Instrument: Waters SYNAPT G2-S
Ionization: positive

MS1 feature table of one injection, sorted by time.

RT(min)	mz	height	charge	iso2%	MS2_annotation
15.43	818.5071	1.6e5	1	-	C44H78KNO8P+
15.43	730.5353	7.0e4	1	-
15.43	770.5049	4.8e4	1	19
15.43	627.5321	2.0e4	1	-
15.49	780.5498	1.2e6	1	-	C42H80NNaO8P+
15.49	643.2833	1.9e5	1	-
15.49	623.3145	1.5e5	1	6
15.49	595.2833	1.0e5	1	-
15.49	645.2963	8.9e4	1	6
15.49	659.2555	4.5e4	1	-
15.49	665.2650	3.5e4	1	-
15.49	661.2691	3.2e4	1	-
15.49	639.2856	3.2e4	1	-
15.49	617.2657	2.5e4	-	-
15.49	768.5494	2.5e4	-	-
15.49	752.5173	2.1e4	1	-
15.49	681.2385	1.8e4	-	-
15.49	768.4906	1.6e4	-	-
15.49	363.2880	1.5e4	1	-
15.49	667.2805	1.5e4	-	-
15.49	619.2827	1.4e4	1	-
15.49	790.5336	1.4e4	1	-
15.49	824.5398	1.4e4	-	-
15.57	758.5666	2.1e6	1	10	C42H81NO8P+
15.57	796.5224	5.9e5	1	16
15.57	756.5508	3.3e5	1	-
15.57	778.5329	1.1e5	1	-
15.57	341.3044	1.1e5	1	2
15.57	603.2909	9.9e4	1	19
15.57	794.5067	8.5e4	1	-
15.57	313.2731	8.0e4	1	-
15.57	848.5361	7.5e4	1	-
15.57	621.2998	5.9e4	1	-
15.57	565.3114	5.2e4	1	7
15.57	583.3220	5.0e4	1	5
15.57	537.2806	3.9e4	1	-
15.57	721.4751	2.8e4	1	11
15.57	555.2907	2.3e4	1	-
15.57	737.4492	2.1e4	1	-
15.57	808.5088	1.5e4	1	-
15.63	339.2885	4.7e4	1	-
15.63	563.2962	2.6e4	-	-
15.63	581.3064	2.3e4	1	-
15.63	526.3126	1.9e4	-	-
15.72	637.2676	1.4e4	-	-
15.72	570.2798	1.2e4	-	-
16.07	113.9640	1.9e4	-	-
16.13	246.8621	3.3e4	-	-
